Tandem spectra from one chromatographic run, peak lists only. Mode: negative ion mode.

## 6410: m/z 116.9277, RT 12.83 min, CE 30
116.9276;100.0
99.9248;28.7
66.0086;18.2
90.0085;2.8

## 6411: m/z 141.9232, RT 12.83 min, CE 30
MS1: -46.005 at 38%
99.9248;100.0
109.9331;11.7
141.9231;6.3
100.9251;6.0

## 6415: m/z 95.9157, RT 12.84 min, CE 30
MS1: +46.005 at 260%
95.9157;100.0
79.9562;3.6

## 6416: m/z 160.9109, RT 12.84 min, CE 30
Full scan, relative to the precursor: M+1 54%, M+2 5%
160.9111;100.0
115.9199;88.2
118.0151;44.8
66.0086;35.3
125.8991;21.4
116.9199;15.8
117.9182;14.3
90.0086;10.4
116.9280;10.2
134.0460;7.3
123.9015;7.1

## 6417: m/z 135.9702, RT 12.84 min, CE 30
109.9412;100.0
135.9703;15.5

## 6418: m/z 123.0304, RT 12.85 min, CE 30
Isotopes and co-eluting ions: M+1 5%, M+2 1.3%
96.0193;100.0
79.9562;26.3
94.9797;10.8
65.9973;8.6
81.9824;4.5
93.9496;4.3

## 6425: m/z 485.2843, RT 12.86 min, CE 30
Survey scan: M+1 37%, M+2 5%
485.2859;100.0
79.9563;33.6
143.9009;8.1
164.9380;7.6
53.9218;3.8
127.8713;3.5
83.0588;3.2

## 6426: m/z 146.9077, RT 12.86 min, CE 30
61.9871;100.0
57.9745;9.2
146.9077;6.3

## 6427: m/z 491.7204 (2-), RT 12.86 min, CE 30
79.9562;100.0
143.9010;49.8
235.1017;4.9

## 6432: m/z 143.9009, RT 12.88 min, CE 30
79.9563;100.0

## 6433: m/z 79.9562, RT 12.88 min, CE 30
79.9563;100.0

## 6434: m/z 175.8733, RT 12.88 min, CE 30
95.9158;100.0

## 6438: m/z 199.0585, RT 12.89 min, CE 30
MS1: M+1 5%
61.9872;100.0

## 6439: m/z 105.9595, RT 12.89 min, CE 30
105.9596;100.0
65.0132;8.7
92.6271;1.7
84.4570;1.6
98.3594;1.6
61.7290;1.3
54.0952;1.3

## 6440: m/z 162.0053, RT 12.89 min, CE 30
115.9199;100.0
118.0151;83.7
66.0086;58.9
61.9871;11.4
118.9918;9.4
116.9202;8.5
125.8991;5.6
79.9561;5.2

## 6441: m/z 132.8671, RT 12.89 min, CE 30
132.8671;100.0
68.9946;81.7
115.9200;47.2
112.9850;21.4
90.0088;9.9
106.0038;6.4
65.9974;3.8
77.0137;3.6
115.0027;3.6

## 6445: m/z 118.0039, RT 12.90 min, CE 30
66.0086;100.0
118.0040;15.0
100.9250;8.5

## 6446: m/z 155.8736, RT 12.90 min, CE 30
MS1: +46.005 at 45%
57.9745;100.0
155.8737;70.0
80.9641;44.9
77.0056;34.6
85.0033;34.6
113.9256;14.3
66.0085;13.2
96.9591;11.7
108.9897;11.2
79.9564;5.5
93.0009;5.2

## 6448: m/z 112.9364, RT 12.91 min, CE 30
68.9946;100.0
95.9513;9.8

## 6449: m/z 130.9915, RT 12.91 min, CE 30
61.9872;100.0

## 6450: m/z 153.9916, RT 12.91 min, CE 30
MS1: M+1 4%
87.9994;100.0
127.0254;75.7
153.9918;75.1
85.0032;54.5
96.9590;14.7
66.0084;7.1
103.9947;5.9

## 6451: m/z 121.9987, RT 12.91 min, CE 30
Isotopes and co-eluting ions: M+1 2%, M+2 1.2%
96.0194;100.0
79.9562;41.1
61.9871;38.7
121.9990;10.3
94.9799;9.9
80.9636;9.0

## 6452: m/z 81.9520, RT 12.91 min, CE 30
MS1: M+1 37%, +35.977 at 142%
81.9520;100.0
64.9842;0.7

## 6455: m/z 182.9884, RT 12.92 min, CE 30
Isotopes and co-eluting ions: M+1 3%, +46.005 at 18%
112.9847;100.0
68.9945;59.0

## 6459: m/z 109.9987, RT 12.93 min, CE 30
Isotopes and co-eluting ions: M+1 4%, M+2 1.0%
109.9987;100.0
99.9249;7.7
66.0083;2.2
80.0210;1.5
101.0697;1.3

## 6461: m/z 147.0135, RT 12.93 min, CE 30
61.9872;100.0
57.9745;7.2

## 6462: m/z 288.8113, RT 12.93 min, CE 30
112.9363;100.0
208.8545;20.6
164.9401;4.1

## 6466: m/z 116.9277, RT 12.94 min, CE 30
116.9277;100.0
99.9249;24.7
66.0086;19.0
90.0089;2.8
100.9250;2.7

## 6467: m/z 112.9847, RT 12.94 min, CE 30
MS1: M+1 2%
68.9946;100.0
95.9513;9.8

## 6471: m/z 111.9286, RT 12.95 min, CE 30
68.9946;100.0
79.9562;89.4
63.9613;19.3
111.9286;18.0
95.9513;12.5

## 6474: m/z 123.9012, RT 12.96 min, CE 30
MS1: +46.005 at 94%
123.9013;100.0
96.0194;24.2
96.9592;17.3
79.9562;15.1
94.9798;14.0
65.9972;11.7
114.8924;3.0
93.8947;2.7

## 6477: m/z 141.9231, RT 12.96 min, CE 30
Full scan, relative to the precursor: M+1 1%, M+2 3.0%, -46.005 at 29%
99.9248;100.0
109.9331;12.7
141.9230;7.8
100.9250;6.1

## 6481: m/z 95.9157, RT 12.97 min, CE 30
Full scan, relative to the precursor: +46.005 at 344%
95.9158;100.0
79.9562;4.6

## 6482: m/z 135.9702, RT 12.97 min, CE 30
109.9411;100.0
135.9703;17.1
65.0133;4.2

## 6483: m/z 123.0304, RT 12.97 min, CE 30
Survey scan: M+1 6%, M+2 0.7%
96.0193;100.0
79.9561;18.3
65.9972;8.6
64.0055;6.3
94.9797;4.5
95.0128;4.3

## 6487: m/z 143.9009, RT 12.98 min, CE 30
79.9563;100.0

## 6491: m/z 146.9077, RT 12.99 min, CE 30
61.9872;100.0
57.9745;10.2
146.9077;7.0

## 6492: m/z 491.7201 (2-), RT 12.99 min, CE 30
79.9563;100.0
143.9009;44.8
235.1030;5.6

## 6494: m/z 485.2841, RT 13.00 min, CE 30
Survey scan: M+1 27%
485.2842;100.0
79.9563;63.4
143.9018;13.7
164.9385;10.6
164.8849;6.0
191.9592;6.0
215.1433;5.8
144.0599;5.5
164.9868;5.4
128.0314;5.4

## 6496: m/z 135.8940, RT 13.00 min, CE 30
109.9411;100.0
135.8940;13.9
65.0133;4.7
66.0084;4.1

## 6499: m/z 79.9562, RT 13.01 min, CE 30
79.9563;100.0

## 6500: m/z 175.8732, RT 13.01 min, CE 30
95.9157;100.0

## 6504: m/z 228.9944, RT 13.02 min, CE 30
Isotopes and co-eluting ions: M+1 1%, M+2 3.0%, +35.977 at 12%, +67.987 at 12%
112.9847;100.0
68.9945;23.6
164.9359;21.1
182.9879;15.7
148.9005;12.6
146.9052;10.7
80.9639;10.6
87.0737;9.8

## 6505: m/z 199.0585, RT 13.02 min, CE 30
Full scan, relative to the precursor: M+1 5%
61.9872;100.0

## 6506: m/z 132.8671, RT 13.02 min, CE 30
132.8672;100.0
68.9946;76.8
115.9198;52.4
112.9847;25.5
90.0088;10.8
115.0028;6.0
106.0036;5.9
65.9971;4.0
79.9561;3.8
106.0403;3.6

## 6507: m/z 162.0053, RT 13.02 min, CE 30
115.9199;100.0
118.0151;68.3
66.0086;48.0
61.9872;12.2
116.9201;8.2
118.9917;6.0

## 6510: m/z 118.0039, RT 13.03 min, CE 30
66.0086;100.0
118.0042;16.2
100.9249;6.3

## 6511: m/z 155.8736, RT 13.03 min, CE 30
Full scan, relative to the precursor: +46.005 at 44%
57.9745;100.0
155.8739;69.8
80.9641;45.8
85.0033;27.8
77.0055;25.0
108.9899;15.3
66.0086;13.5
96.9591;11.9
113.9258;11.0
93.0007;10.9

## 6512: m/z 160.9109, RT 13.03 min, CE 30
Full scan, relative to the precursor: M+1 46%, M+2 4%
160.9111;100.0
115.9199;66.3
118.0151;39.1
66.0085;25.8
125.8991;19.3
116.9198;14.5
123.9013;11.5
117.9179;11.4
90.0086;7.4
116.9277;4.8
134.0468;3.5

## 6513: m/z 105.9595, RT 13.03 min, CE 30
105.9595;100.0
65.0132;8.6
56.0084;1.4
63.8899;1.3
54.0601;1.3

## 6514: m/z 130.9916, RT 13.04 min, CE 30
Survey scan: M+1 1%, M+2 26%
61.9872;100.0

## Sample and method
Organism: Homo sapiens
MS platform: Thermo Q Exactive Orbitrap
Material: cultured cells
Method: negative mode, reversed phase
Time: 24 h
Strain: 5637 bladder cancer cell line
Sample: treatment: Hypoxia plus glucose restriction; chromatography: Reversed phase; Acquity UPLC HSS T3 (150 x 2.1mm,1.8um)
Title: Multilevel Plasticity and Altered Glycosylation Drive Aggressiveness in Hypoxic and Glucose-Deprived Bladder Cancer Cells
